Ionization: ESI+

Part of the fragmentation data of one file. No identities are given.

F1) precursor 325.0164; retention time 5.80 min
30-100%: 64.9775; 80.9480; 238.0386; 302.0013; 251.1259; 237.1101; 191.0812; 167.0072; 283.0851; 123.0418; 106.0201; 73.8755; 315.3532.

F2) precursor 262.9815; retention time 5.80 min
30-100%: 104.9924. 5-30%: 204.0909; 210.0909; 195.0855; 219.0960; 56.9648. 0-5%: 262.9818; 201.0858; 241.1590.

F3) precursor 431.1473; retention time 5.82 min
30-100%: 142.9385. 5-30%: 267.0975; 412.8828; 357.1047. 0-5%: 274.9753; 158.0177; 69.8784; 96.0405.

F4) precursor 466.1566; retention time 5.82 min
30-100%: 443.1412. 5-30%: 461.1516; 425.1300; 466.1569; 363.1842; 345.1732. 0-5%: 131.0493.

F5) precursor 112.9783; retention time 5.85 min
30-100%: 71.9519. 5-30%: 90.0008; 99.0060. 0-5%: 89.0021; 81.0144; 101.0113.

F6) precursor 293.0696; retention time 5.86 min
30-100%: 293.0698; 275.0594. 5-30%: 239.0215; 193.0537; 175.0433; 249.0421; 265.0412; 98.9755. 0-5%: 247.0264; 193.0160; 229.0272; 135.0028; 235.1316; 56.9649; 247.0644; 249.0798; 267.0520; 221.0115; 233.0518; 217.0158.

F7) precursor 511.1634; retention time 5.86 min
30-100%: 275.0593; 293.0699. 5-30%: 511.1635; 316.0855; 193.0536; 333.1011; 175.0430. 0-5%: 335.1166.

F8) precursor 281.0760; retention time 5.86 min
30-100%: 281.0763. 0-5%: 263.0495; 234.9219; 216.9112; 237.0864; 192.9112.

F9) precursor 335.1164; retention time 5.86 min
30-100%: 293.0699; 275.0593. 5-30%: 234.9605; 193.0538; 316.0854; 194.9454; 175.0431; 216.9497; 252.9709; 212.9562; 335.1163. 0-5%: 333.1010; 176.9348; 249.0803; 56.9648.

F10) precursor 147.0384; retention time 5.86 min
30-100%: 123.9645; 124.0150. 5-30%: 64.9274; 130.0501; 142.0255. 0-5%: 105.9539; 64.9549; 84.0810.

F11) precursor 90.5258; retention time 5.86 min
30-100%: 79.0178; 88.0232; 70.0128; 88.0042; 77.0128. 5-30%: 59.8863; 68.0075; 75.0713; 78.0283.

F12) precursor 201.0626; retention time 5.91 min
30-100%: 101.9499; 179.9783; 119.0190; 119.9604; 161.0405; 120.9648; 161.9675; 161.0659. 5-30%: 101.0084; 179.9930; 160.9873; 137.9709; 98.9865; 137.0296; 115.1311; 116.9972; 178.9983; 156.9619; 143.0300; 179.0760; 135.9885; 56.9648; 98.9756; 91.0573; 70.9703; 134.0432; 179.0510; 108.0214.

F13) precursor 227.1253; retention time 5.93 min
30-100%: 227.1255. 0-5%: 142.9386.

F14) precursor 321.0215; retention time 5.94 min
30-100%: 80.9479; 274.9898; 64.9774; 104.9924; 193.0174; 211.0279; 262.9817; 293.0004. 5-30%: 263.1617; 175.0065; 238.9381; 256.9795; 278.9680; 260.9583; 298.0058; 87.0439; 279.0904; 132.0639; 261.1460; 85.1019.

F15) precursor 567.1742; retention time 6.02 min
30-100%: 409.1531; 391.1426. 5-30%: 376.1189; 394.1296; 432.1700; 213.0800; 567.1737. 0-5%: 449.1845; 451.2000; 377.1263; 350.1402; 359.1163.

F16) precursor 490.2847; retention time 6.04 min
30-100%: 490.2851. 0-5%: 314.1757; 341.1650; 229.0860; 446.2207; 112.0758.

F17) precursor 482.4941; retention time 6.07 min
30-100%: 162.0762; 459.0602; 62.0600; 109.0285; 109.1016; 126.0546; 477.7283; 63.0646; 462.7587; 61.0011.

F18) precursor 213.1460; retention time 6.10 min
30-100%: 213.1462. 0-5%: 171.9898; 153.9790; 98.9755; 80.9478.

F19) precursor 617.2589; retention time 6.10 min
30-100%: 299.1380; 617.2559; 285.1231; 584.2621; 600.2549; 480.2139; 583.2554; 300.1438. 5-30%: 478.1959; 316.3606; 268.2818; 581.2388; 297.1223; 402.3765; 373.1119; 65.9479.

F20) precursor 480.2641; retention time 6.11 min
30-100%: 480.2642. 5-30%: 434.2716. 0-5%: 450.2656; 435.2417.

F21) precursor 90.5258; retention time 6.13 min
30-100%: 79.0180; 70.0126; 77.0127; 56.9648; 68.0075; 59.0024.

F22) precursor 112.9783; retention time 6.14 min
30-100%: 71.9519; 90.0009. 5-30%: 99.0062; 101.0117; 89.0021. 0-5%: 70.9579; 81.0144.

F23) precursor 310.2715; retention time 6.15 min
30-100%: 310.2718. 0-5%: 267.0592.

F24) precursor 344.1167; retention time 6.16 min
30-100%: 321.1010. 5-30%: 303.0904; 339.1116; 171.0329; 189.0437; 344.1161. 0-5%: 183.0331; 201.0437; 153.0228; 104.9924.

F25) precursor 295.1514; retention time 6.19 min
30-100%: 295.1519. 5-30%: 176.9349; 194.9456. 0-5%: 212.9566; 234.9602; 216.9500; 80.9479; 111.0440; 233.0754; 53.0417; 65.9865; 237.1097; 140.8186; 272.1852.

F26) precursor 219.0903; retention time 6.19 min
30-100%: 98.9755; 116.9860. 5-30%: 172.9431; 134.9966; 154.9323; 177.0437; 195.9588; 190.9534; 136.9217; 177.0186; 213.9692; 159.0077; 159.0331; 154.9418; 140.0021. 0-5%: 203.1436; 56.9649; 175.0643; 136.9311; 117.9547.

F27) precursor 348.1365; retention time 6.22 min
30-100%: 204.0471; 203.0436. 5-30%: 104.9924; 262.9819. 0-5%: 107.9669.

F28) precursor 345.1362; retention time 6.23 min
30-100%: 201.0466. 0-5%: 104.9924.

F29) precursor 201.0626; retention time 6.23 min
30-100%: 166.0778; 101.9500; 165.0700; 179.9784; 119.0191. 5-30%: 119.9605; 161.0662; 161.0406; 101.0086; 137.9711; 160.9872; 120.9649; 179.9928; 180.0175; 161.9677; 179.0764; 98.9868; 135.9884; 137.0295; 193.0763; 120.8783; 143.0299. 0-5%: 178.9972; 159.9917; 171.0676; 175.1117; 62.9818; 116.9973.

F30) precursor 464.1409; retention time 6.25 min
30-100%: 441.1252; 434.2714; 459.1358. 5-30%: 423.1142; 361.1686; 464.1422; 369.1037. 0-5%: 343.1578; 226.9536.

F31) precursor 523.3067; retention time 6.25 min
30-100%: 523.3065. 0-5%: 489.3008; 441.1248; 449.2822; 64.9776; 273.9915; 386.7498; 100.8826.

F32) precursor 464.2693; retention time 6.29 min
30-100%: 434.2716; 464.2693; 441.1255. 5-30%: 459.1360. 0-5%: 423.1141; 361.1691.

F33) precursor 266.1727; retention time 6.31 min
30-100%: 266.1730. 0-5%: 241.0915; 199.0444; 243.1072; 156.9980; 107.9669; 197.0291; 185.0288.

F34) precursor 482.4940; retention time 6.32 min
30-100%: 162.0760; 286.0684; 211.2056; 81.0335; 306.2071; 92.8624; 441.1266; 144.0657; 109.0285; 472.7444; 120.8636; 278.1272.

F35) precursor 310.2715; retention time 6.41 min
30-100%: 310.2718. 0-5%: 267.0592.

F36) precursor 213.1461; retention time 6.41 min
30-100%: 213.1464. 0-5%: 171.9894; 94.0651; 180.9917; 189.9991; 153.9789; 167.0053; 149.9408; 197.7986; 185.1043; 80.0706; 64.9775; 98.9758.

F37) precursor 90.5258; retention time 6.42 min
30-100%: 79.0180; 58.0652; 58.8971; 70.0126; 70.0163.

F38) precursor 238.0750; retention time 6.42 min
30-100%: 172.9429; 192.9113; 214.9642; 172.9525; 56.9649; 215.0593; 136.9220; 174.9006; 190.9538; 154.9420; 80.9480; 154.9321. 5-30%: 136.9312; 76.9280; 210.9224; 233.0008; 180.0328; 195.9584; 85.0000; 143.1035; 131.0952.

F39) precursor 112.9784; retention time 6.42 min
30-100%: 71.9519; 90.0009. 5-30%: 99.0062; 69.0335; 89.0021; 101.0115. 0-5%: 70.9579; 80.9957.

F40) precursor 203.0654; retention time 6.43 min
30-100%: 203.0652; 101.9499; 179.9782. 5-30%: 119.0189; 119.9604; 120.9649; 161.0406; 161.0660; 161.9673; 101.0083; 179.9924; 62.9817; 166.0775; 137.9709; 98.9864; 165.0695. 0-5%: 137.0296; 135.9882; 160.9866; 57.0699; 116.9971; 162.0620; 56.9647; 122.8317; 185.1324; 116.9861; 54.9151; 156.9623.

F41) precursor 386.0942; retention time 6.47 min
30-100%: 321.0317. 5-30%: 303.0215; 339.0432; 326.2373; 182.9966; 201.0072; 264.9683; 164.9857; 285.0111; 246.9577; 64.9775; 143.1665; 327.2472; 131.9106.

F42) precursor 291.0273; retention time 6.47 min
30-100%: 291.0275. 5-30%: 125.9358; 211.0707. 0-5%: 188.0807; 62.9817; 64.9774; 265.1127; 98.9753.

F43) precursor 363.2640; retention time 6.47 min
30-100%: 363.2643. 0-5%: 64.9774; 318.2433; 234.1859; 304.9694; 222.9672; 80.9480; 171.0775; 104.9923; 140.8645.

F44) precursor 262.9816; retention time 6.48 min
30-100%: 104.9924. 0-5%: 262.9820.

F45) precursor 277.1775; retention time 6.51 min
30-100%: 277.1778. 5-30%: 234.9605; 252.9712; 216.9494; 235.0628; 98.9753. 0-5%: 217.0518; 191.0368; 104.9923; 254.1430; 258.0786; 258.9817; 127.1257; 206.9182; 197.8355; 161.8600; 166.0825.

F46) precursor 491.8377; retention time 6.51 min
30-100%: 144.0656; 162.0758; 286.0689; 109.0286; 469.1558; 62.0601; 126.0549; 476.2701; 445.0852; 81.0337; 127.0389; 145.1482; 85.1014. 5-30%: 138.0828; 50.9797; 260.9333.

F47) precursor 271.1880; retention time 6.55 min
30-100%: 271.1882. 0-5%: 116.0528; 248.0085; 226.9908; 88.0216; 218.8463; 98.9752.

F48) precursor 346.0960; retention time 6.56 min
30-100%: 134.0270; 186.0995; 346.0927; 220.1658; 109.1485; 52.9533; 62.0643.

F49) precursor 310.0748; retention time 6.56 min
30-100%: 305.0699; 261.0800; 243.0691. 5-30%: 287.1167; 259.0644; 241.0537; 70.9804; 56.9648; 250.1780; 287.0597; 269.0487; 279.0906; 269.1060; 278.0540; 287.0952; 275.0591; 301.1103. 0-5%: 284.0960; 88.9911; 110.9354; 279.8666; 51.0384; 203.9298; 244.8936.

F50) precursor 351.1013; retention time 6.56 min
30-100%: 305.0698; 323.0803; 261.0802. 5-30%: 328.0859; 243.0695; 259.0644; 287.0588; 346.0971; 56.9648; 241.0533. 0-5%: 279.0909; 70.9805; 347.1171.

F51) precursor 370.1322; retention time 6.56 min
30-100%: 305.0697; 323.0802; 261.0800. 5-30%: 243.0693; 328.0853; 287.0586; 347.0915; 259.0645; 241.0538; 70.9805; 56.9648; 347.1171; 269.0486. 0-5%: 262.0449; 98.9866; 285.0593; 346.0964.
